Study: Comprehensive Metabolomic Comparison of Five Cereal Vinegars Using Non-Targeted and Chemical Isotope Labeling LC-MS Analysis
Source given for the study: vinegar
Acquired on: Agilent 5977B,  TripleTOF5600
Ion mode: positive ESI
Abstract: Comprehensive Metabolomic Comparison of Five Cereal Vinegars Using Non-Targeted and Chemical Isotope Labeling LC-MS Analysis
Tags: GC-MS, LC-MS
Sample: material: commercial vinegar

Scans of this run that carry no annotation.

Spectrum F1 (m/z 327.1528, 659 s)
55.0602[7] 70.0663[49] 77.0378[24] 80.9726[8] 84.0413[8] 98.0650[4] 98.9834[100] 98.9915[16] 116.0674[14] 120.0471[34] 152.0614[28] 166.0413[6] 174.9894[6] 178.1219[12] 194.0341[19] 202.0724[13] 214.0603[7] 215.0210[13] 215.0318[59] 222.1140[83] 224.1272[27] 228.0927[30] 229.0946[20] 235.0633[21] 249.1106[42] 250.1015[53] 250.1095[7] 264.1208[44] 292.0934[31]

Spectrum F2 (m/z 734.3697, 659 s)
70.0658[2] 120.0802[6] 143.1171[2] 155.0842[17] 198.0959[4] 201.1326[4] 274.1482[2] 302.1457[16] 375.1888[2] 385.1995[5] 396.1590[3] 439.1620[5] 500.2868[6] 512.2993[4] 522.2356[4] 527.2870[3] 536.2264[100] 588.2446[6]

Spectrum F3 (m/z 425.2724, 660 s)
55.0557[3] 70.0680[40] 72.0844[15] 86.0977[13] 98.0587[9] 116.0682[10] 120.0745[4] 126.0533[6] 146.0582[4] 159.0740[3] 166.0860[7] 169.1297[31] 181.1105[3] 183.1466[43] 197.1257[30] 211.1422[92] 215.1361[6] 215.1493[13] 229.0954[5] 241.1524[11] 250.0796[4] 262.1140[7] 268.1332[11] 284.1384[4] 310.2120[76] 312.1891[24] 317.1143[6] 361.2136[4] 364.1754[9] 425.2727[100]

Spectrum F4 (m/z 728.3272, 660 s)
70.0677[6] 101.0724[3] 129.0685[3] 146.0905[4] 181.0984[4] 209.0977[4] 210.0890[6] 217.1333[18] 240.1001[12] 245.1120[75] 257.1197[6] 258.1228[4] 263.1358[10] 264.1461[8] 292.1296[8] 337.1511[33] 338.1472[10] 338.1614[7] 354.1870[16] 355.1631[4] 355.1894[9] 375.1762[3] 391.1878[5] 392.1892[6] 438.2119[5] 456.2030[5] 456.2310[7] 465.2069[19] 466.2110[25] 484.2103[16] 489.2178[10] 489.2369[21] 520.2517[3] 710.3270[4] 710.3519[3] 728.3343[100]

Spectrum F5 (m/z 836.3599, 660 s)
70.0714[2] 166.0842[2] 166.0960[3] 167.0888[3] 209.0916[16] 244.1244[4] 253.1105[2] 253.1262[2] 254.1241[5] 296.1174[8] 396.1592[3] 434.2048[7] 442.1588[5] 444.1865[3] 462.1921[12] 462.2163[8] 463.1978[8] 463.2516[2] 739.3076[2] 818.2845[9] 818.3188[2] 836.3666[100]

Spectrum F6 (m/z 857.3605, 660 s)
70.0665[1] 147.0751[1] 198.1249[2] 226.1190[17] 244.1298[3] 245.1182[20] 262.1570[1] 304.1314[1] 336.1200[2] 369.1355[6] 373.1662[1] 373.1823[5] 388.1566[1] 396.1465[1] 453.1989[3] 453.2189[2] 466.2028[2] 470.2256[25] 483.1888[23] 484.1703[16] 484.1945[26] 484.2968[1] 489.2053[4] 489.2428[2] 502.2188[2] 502.2371[3] 547.2486[2] 599.3110[2] 613.2458[19] 613.2703[6] 613.3046[1] 617.2498[1] 710.3474[3] 765.3187[2] 839.3228[3] 857.3613[100]

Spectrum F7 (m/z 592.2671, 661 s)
70.0666[56] 84.0453[18] 86.0985[11] 101.0760[18] 120.0800[20] 130.0552[16] 144.1017[29] 147.0745[20] 156.0827[11] 181.1017[74] 185.0873[12] 204.1060[17] 207.1181[13] 209.0963[26] 226.1148[14] 227.1077[69] 235.1154[28] 241.0745[19] 244.1324[52] 245.1145[100] 253.1242[44] 253.1409[15] 279.0976[15] 285.1647[10] 297.0615[21] 310.1539[70] 328.1599[39] 338.1165[17] 355.1640[23] 359.1353[12] 373.1876[41] 438.1967[29] 456.2224[19] 485.1544[13] 549.2247[14] 585.2419[44]

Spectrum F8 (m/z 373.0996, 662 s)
70.0673[9] 73.0470[31] 74.0500[12] 74.0585[3] 86.1039[10] 107.0515[7] 133.0168[2] 137.0625[2] 149.0529[7] 181.0648[5] 182.0432[2] 208.1042[3] 213.0448[5] 249.9769[6] 250.9668[21] 250.9921[3] 251.9689[11] 252.9719[16] 265.0089[9] 266.9960[35] 267.0194[3] 267.9993[25] 268.9955[100] 274.0970[6] 337.1493[3] 355.1481[14] 355.1680[3] 357.0587[54] 357.0806[20]

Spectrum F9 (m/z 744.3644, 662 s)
70.0690[5] 128.0740[3] 129.0645[5] 144.0956[4] 166.0874[3] 181.0948[6] 207.0977[3] 208.1114[5] 209.0957[10] 239.1059[6] 239.1170[8] 240.1006[19] 244.1342[5] 257.1263[20] 263.1408[32] 337.1490[54] 354.1792[21] 373.1916[6] 437.1949[7] 437.2171[10] 447.2048[8] 448.2021[6] 465.2063[93] 465.2391[12] 485.2183[5] 502.2300[11] 519.2426[7] 562.2587[13] 692.3101[8] 709.3270[6] 709.3458[7] 710.3317[8] 727.3307[100] 727.3593[56] 727.3866[10] 744.3542[16]

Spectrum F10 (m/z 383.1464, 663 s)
70.0686[37] 77.0378[23] 93.0740[13] 103.0538[22] 113.0036[7] 116.0759[8] 120.0796[92] 121.9959[16] 136.9981[7] 137.0080[7] 139.0168[18] 151.0184[34] 167.0170[7] 183.0470[10] 196.0372[12] 198.0551[16] 216.0462[11] 217.0284[11] 234.0531[27] 237.1028[11] 247.0413[15] 247.0664[31] 255.1352[12] 267.0719[21] 269.0896[33] 278.0511[42] 295.0621[14] 295.0782[27] 301.0975[13] 321.0856[40] 330.0838[10] 331.0897[10] 357.0867[14] 375.0769[7] 375.1138[11] 383.1497[100]

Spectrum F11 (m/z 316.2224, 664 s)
84.0498[3] 86.0976[100] 120.0829[2] 132.1000[18] 157.1350[71] 185.1240[39] 203.1405[55] 280.1121[6]

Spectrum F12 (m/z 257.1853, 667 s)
55.0562[5] 65.9638[5] 69.0741[4] 70.0668[82] 72.0823[11] 81.0420[8] 84.0823[9] 86.0985[42] 97.0685[18] 98.1016[3] 112.1102[16] 144.1024[100] 158.1108[16] 158.1237[31] 229.1116[19]

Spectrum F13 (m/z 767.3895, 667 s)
84.0460[2] 86.0968[11] 148.0597[4] 181.0973[3] 199.1823[3] 209.0903[4] 242.1511[12] 245.1123[36] 254.1506[6] 282.1433[6] 355.1570[11] 355.2390[3] 356.1530[5] 367.2325[49] 373.1777[8] 395.2266[52] 412.2572[10] 469.2227[3] 486.2529[3] 523.2880[100] 620.3375[3] 620.3677[2] 749.4113[3] 767.3931[72]

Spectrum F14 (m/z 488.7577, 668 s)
70.0673[51] 72.0826[16] 84.0483[20] 86.0971[22] 86.1079[7] 106.0531[10] 115.0844[21] 129.0670[15] 181.0947[20] 185.1649[13] 198.1178[21] 198.1282[5] 203.1065[67] 209.0851[13] 209.0942[27] 226.1121[46] 226.1253[11] 243.1406[31] 257.1169[12] 280.1685[12] 280.1805[12] 313.1432[26] 313.1669[17] 326.1676[76] 331.1588[4] 354.1758[100] 393.2328[10] 393.2457[42] 421.2428[10]

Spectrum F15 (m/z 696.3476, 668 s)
70.0671[16] 120.0805[5] 129.0638[5] 130.0483[7] 147.0763[5] 147.0995[14] 181.0932[5] 226.1161[7] 227.1013[6] 240.0989[23] 244.1248[33] 245.1139[100] 323.1628[7] 325.1821[14] 337.1606[6] 341.1843[66] 353.1801[52] 355.1689[6] 357.1531[6] 359.2017[6] 424.2467[19] 425.2107[14] 450.8106[6] 452.2490[36] 470.2366[9] 471.2346[10] 472.1953[7] 488.2409[30] 567.2795[5] 582.2554[5] 582.2967[25] 678.3070[8] 679.3067[6] 679.3755[6] 679.4048[25] 696.3397[84]

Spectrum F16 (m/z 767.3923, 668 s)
70.0675[3] 86.0977[11] 148.0556[4] 181.0964[4] 209.0937[3] 227.0986[3] 242.1504[12] 244.1263[4] 245.1137[43] 254.1483[4] 282.1455[2] 282.1600[2] 355.1612[16] 355.1900[2] 356.1455[3] 367.2315[38] 373.1714[11] 395.2285[43] 412.2493[5] 412.2713[4] 486.2649[5] 495.2895[2] 523.2898[100] 620.3315[2] 767.3936[48]

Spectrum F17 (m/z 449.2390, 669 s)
70.0668[31] 72.0812[3] 159.1106[14] 187.1058[2] 217.1303[3] 262.3025[3] 263.1378[100]

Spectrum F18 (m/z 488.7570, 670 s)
70.0677[19] 72.0828[31] 84.0426[14] 84.0808[2] 86.0976[27] 128.0811[9] 181.0989[14] 198.1109[11] 203.1029[22] 209.0908[60] 209.1054[20] 226.1226[97] 243.1428[8] 243.1494[20] 280.1696[47] 306.1429[4] 308.1631[7] 337.1486[7] 354.1739[100] 354.2002[24] 393.2437[23] 393.2571[10] 393.2665[23] 421.2366[57] 423.1976[10]

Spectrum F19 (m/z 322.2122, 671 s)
70.0680[2] 91.0559[5] 120.0818[2] 123.0925[6] 135.0944[3] 149.1078[7] 151.1172[3] 151.1266[12] 163.1234[31] 164.1301[18] 191.1122[5] 191.1221[3] 208.1413[19] 209.1163[4] 234.1632[8] 276.2018[100]

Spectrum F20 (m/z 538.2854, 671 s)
70.0668[19] 74.0622[3] 84.0437[2] 127.0847[2] 153.0994[4] 171.1144[5] 181.0963[8] 183.1526[4] 191.0818[4] 199.1072[5] 209.0913[4] 229.1532[100] 281.0430[4] 283.0469[4] 310.1336[4] 312.1927[2] 330.2013[33] 335.1702[3] 361.1953[4] 363.1758[7] 389.1777[5] 492.2625[3] 492.2871[9] 520.2832[20] 538.2791[65]

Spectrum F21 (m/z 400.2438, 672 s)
70.0668[12] 82.0700[2] 86.0947[4] 100.0747[8] 128.0698[100] 144.1038[11] 226.0985[2] 229.1519[27] 229.1647[7] 241.1528[36] 244.0888[3] 260.1333[7] 269.1428[8] 269.1520[11] 382.2276[14]

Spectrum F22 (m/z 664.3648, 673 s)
70.0676[5] 72.0836[3] 86.0953[2] 130.0493[3] 147.0777[16] 169.1339[10] 185.1552[3] 185.1676[3] 187.1365[2] 197.1303[8] 201.1226[2] 209.0912[6] 227.1017[3] 244.1295[100] 245.1074[3] 246.1386[5] 263.1330[3] 280.1689[7] 343.1922[20] 343.2052[6] 391.2235[2] 393.2525[8] 419.2099[11] 421.2384[12] 421.2581[2] 456.2829[2] 490.2735[6] 490.2982[10] 518.2686[2] 518.2894[9] 518.3137[12] 539.2731[4] 620.2614[7] 646.2239[2] 646.2974[8]

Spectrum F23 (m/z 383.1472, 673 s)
70.0685[24] 84.0470[16] 97.9933[9] 103.0560[15] 109.9965[8] 120.0816[100] 121.9894[13] 136.0065[8] 137.0008[9] 138.0231[10] 151.0174[14] 167.0101[27] 188.0389[7] 223.0361[8] 224.0423[6] 231.0927[9] 234.0628[19] 247.0484[8] 250.0540[20] 251.0717[10] 260.0405[30] 264.0981[9] 267.0918[7] 274.0746[10] 278.0428[28] 282.0699[9] 295.0687[7] 301.1004[9] 303.0789[6] 318.1037[13] 319.1277[13] 333.1225[12] 335.1101[11] 362.1022[25] 362.1210[8] 383.1459[57]

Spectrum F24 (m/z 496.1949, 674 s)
70.0667[10] 177.0640[3] 179.0724[9] 181.0983[6] 209.0945[5] 225.0737[9] 247.0449[11] 248.0644[4] 260.0699[5] 279.0301[6] 281.0729[4] 283.0813[4] 300.1094[3] 301.0931[3] 319.1250[4] 352.1275[3] 360.1323[9] 360.1478[7] 368.1340[5] 375.0994[14] 383.1491[4] 393.1212[5] 423.1549[13] 431.6733[34] 432.1601[8] 464.6883[4] 473.1895[7] 473.2092[4] 473.6881[22] 478.1928[6] 478.6871[6] 487.1770[5] 487.1980[4] 487.6766[11] 487.7083[3] 496.1920[100]

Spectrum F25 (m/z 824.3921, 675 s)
120.0821[2] 213.1251[3] 217.1264[3] 226.1167[16] 227.0984[3] 240.0983[3] 243.1388[3] 244.1337[2] 257.1214[3] 262.1507[5] 326.1940[3] 337.1344[3] 337.1547[7] 341.1823[3] 354.1738[22] 355.1504[3] 368.1665[3] 373.1866[11] 452.2220[5] 453.1916[4] 469.2366[28] 470.2345[4] 470.2514[4] 484.2252[3] 501.2466[8] 581.2659[18] 584.2850[3] 598.2889[9] 612.2569[6] 692.2996[5] 709.3271[100] 710.3134[3] 806.3500[3] 807.3410[4] 807.3719[5] 824.3951[88]

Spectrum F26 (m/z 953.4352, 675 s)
209.0923[3] 217.1340[5] 226.1167[2] 240.0992[4] 244.1290[12] 245.1122[16] 257.1237[8] 258.1075[6] 292.1318[2] 337.1509[23] 354.1753[14] 355.1626[3] 373.1743[5] 437.2179[4] 438.2034[4] 447.1969[2] 448.1842[3] 456.2163[3] 465.2086[38] 466.1906[14] 470.2281[5] 484.2211[2] 488.2459[9] 489.2331[28] 501.2358[3] 562.2666[16] 563.2467[5] 617.2868[4] 664.3047[6] 681.3323[22] 682.3145[12] 709.3289[74] 710.3092[44] 745.3528[5] 935.4283[6] 953.4322[100]

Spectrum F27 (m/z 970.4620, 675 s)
209.0918[2] 244.1301[6] 245.1118[3] 257.1198[2] 258.1054[3] 337.1461[6] 354.1708[3] 465.2122[12] 466.2010[3] 488.2543[5] 489.2350[9] 562.2507[3] 664.3063[2] 681.3265[5] 681.3604[2] 682.3249[4] 709.3297[29] 710.3065[15] 953.4346[100] 970.4500[5]

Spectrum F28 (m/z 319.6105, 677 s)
70.0671[100] 84.0459[99] 86.0646[30] 86.0939[26] 91.0547[27] 121.9909[43] 124.0110[50] 136.0089[61] 138.0240[57] 140.0065[42] 148.0095[23] 152.0596[18] 163.0161[31] 188.0423[28] 189.0332[21] 214.0138[22] 218.0899[22] 219.0442[80] 221.0741[22] 222.0867[39] 227.0778[23] 232.0883[54] 240.0651[23] 241.1001[38] 246.0548[23] 247.0412[18] 255.0846[24] 256.1053[24] 261.0171[18] 265.0627[30] 268.0649[25] 273.1841[25] 283.0623[25] 297.1134[52] 301.0797[45] 311.0645[26]

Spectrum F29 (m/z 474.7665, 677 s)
70.0666[25] 72.0833[13] 98.0619[3] 103.0546[2] 110.0701[27] 120.0809[79] 126.0535[12] 138.0617[10] 139.0854[7] 150.0684[10] 162.1063[10] 167.0976[3] 195.1093[19] 208.1000[9] 215.1346[24] 219.1446[79] 225.1181[3] 233.0187[3] 234.1230[9] 246.1381[13] 247.1445[100] 252.1346[20] 292.1433[42] 302.1617[41] 346.2128[15] 351.6870[4] 361.1732[8] 361.1925[31] 389.1741[12] 389.1813[12] 389.1965[45] 460.2509[4] 460.2712[18]

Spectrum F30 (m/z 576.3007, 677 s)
70.0660[22] 72.0850[10] 120.0796[4] 171.1370[2] 171.1514[4] 199.1390[15] 217.1416[3] 219.1541[5] 231.0976[100] 245.1074[6] 245.1278[8] 285.1216[12] 304.1189[9] 372.1962[14] 378.1547[24] 378.1747[52] 498.2475[8] 540.2607[8] 558.1160[17]

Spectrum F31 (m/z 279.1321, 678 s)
65.0405[4] 93.0362[4] 121.0290[11] 149.0222[100] 201.0469[10] 279.1332[7]

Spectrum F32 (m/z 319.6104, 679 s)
70.0665[91] 84.0458[54] 91.0558[27] 102.0552[22] 121.9897[34] 124.0071[16] 136.0064[31] 138.0196[26] 139.9975[29] 149.9824[15] 163.0151[17] 173.0265[12] 199.1201[20] 218.0892[23] 219.0403[22] 223.0891[18] 227.1217[19] 232.0847[74] 237.0669[14] 241.0882[100] 246.0506[17] 247.0372[17] 255.0870[58] 256.0679[17] 256.0921[16] 264.0946[23] 265.0547[21] 283.0585[21] 283.0731[28] 285.0857[13] 286.0921[23] 297.1096[29] 297.1210[19] 301.0847[33] 311.1124[34]

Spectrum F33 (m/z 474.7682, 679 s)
55.0575[5] 70.0672[29] 72.0826[31] 83.0621[8] 110.0701[34] 120.0818[86] 121.0807[5] 137.0713[5] 138.0628[5] 162.0997[20] 167.0966[11] 177.0994[8] 190.0882[6] 195.0901[12] 195.1147[9] 215.1440[31] 219.1485[100] 247.1393[52] 252.1199[26] 264.1379[7] 274.1283[3] 292.1349[18] 302.1662[22] 316.1723[4] 361.2041[28] 387.1533[12] 387.9479[12] 389.1829[70] 389.2014[25]

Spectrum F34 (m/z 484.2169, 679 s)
70.0667[20] 72.0804[3] 127.0851[5] 155.0819[14] 171.1477[5] 173.0919[2] 189.1218[4] 199.1426[3] 226.1176[8] 286.1755[100] 484.2117[3]

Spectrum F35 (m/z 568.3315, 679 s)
70.0677[14] 169.1349[4] 170.1409[2] 183.1489[35] 197.1262[2] 198.1325[2] 211.1438[35] 228.1146[1] 240.0967[1] 245.1134[54] 268.1353[1] 324.2261[23] 324.2525[2] 326.2106[1] 327.1212[1] 328.2175[2] 328.2282[4] 329.2149[3] 329.2332[6] 337.1464[2] 338.1526[3] 358.1869[10] 358.2094[8] 409.2240[2] 421.2894[2] 437.2239[7] 453.2759[2] 532.2016[1] 550.2112[2] 550.3166[4] 550.3514[1] 568.3274[100]

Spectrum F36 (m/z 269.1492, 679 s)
60.0478[6] 70.0667[55] 88.0382[7] 98.0973[8] 139.0854[100] 144.1012[78] 167.0772[26] 223.1356[11] 223.1484[10]

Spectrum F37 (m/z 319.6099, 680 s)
56.0542[17] 67.9809[20] 70.0672[100] 84.0448[68] 91.0568[20] 121.9931[26] 136.0060[41] 138.0246[23] 140.0025[47] 147.0253[20] 152.0022[17] 167.0091[24] 171.0105[34] 188.0409[23] 205.0584[27] 209.0824[22] 219.0450[82] 221.0311[22] 223.0853[33] 227.1097[42] 228.0676[34] 232.0844[66] 240.0716[20] 241.0938[78] 246.0517[38] 247.0368[53] 255.0704[19] 255.0886[36] 256.0931[28] 264.0853[21] 264.0966[20] 272.0734[26] 283.0680[20] 283.0816[38] 285.0875[47] 301.0822[39]

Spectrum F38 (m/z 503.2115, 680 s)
70.0670[20] 84.0449[4] 116.0699[3] 120.0826[4] 129.0670[4] 166.0882[2] 167.0809[3] 195.0740[2] 241.0911[3] 263.1369[100] 264.1362[3] 338.1458[4] 388.1705[3] 457.1465[4] 503.2090[21]

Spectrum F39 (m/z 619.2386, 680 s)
70.0662[18] 120.0784[14] 189.0886[8] 199.1042[9] 213.1285[11] 217.1318[6] 227.0914[12] 227.1068[12] 245.1146[100] 246.1164[40] 247.1179[25] 283.0589[10] 283.0813[19] 300.0899[6] 332.0879[8] 339.1031[12] 368.1299[45] 375.1587[7] 392.1715[24] 392.1924[27] 393.1850[24] 394.1958[22] 395.1793[9] 398.1418[22] 423.2585[8] 425.2285[8] 491.1459[8] 491.1694[7] 509.1745[93] 574.1874[9] 594.2292[20] 600.2825[22] 601.2282[7] 601.3251[7] 602.2692[62] 619.2406[44]

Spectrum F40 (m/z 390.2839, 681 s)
72.0837[37] 73.0458[24] 74.0622[12] 86.0950[58] 90.0519[10] 99.0424[31] 130.0886[12] 134.0564[20] 137.0596[28] 144.1020[34] 148.0973[38] 162.1024[35] 164.0732[9] 168.0990[13] 173.1315[21] 184.0767[29] 186.1244[19] 201.1047[19] 210.0979[15] 231.1293[100] 231.1405[60] 241.0819[16] 250.9930[11] 252.9678[27] 259.0134[11] 261.1186[11] 266.9998[32] 267.0083[28] 268.9923[11] 283.0474[12] 283.0865[18] 291.1944[23] 357.0644[60] 357.0817[43] 372.1089[33] 372.1770[27]
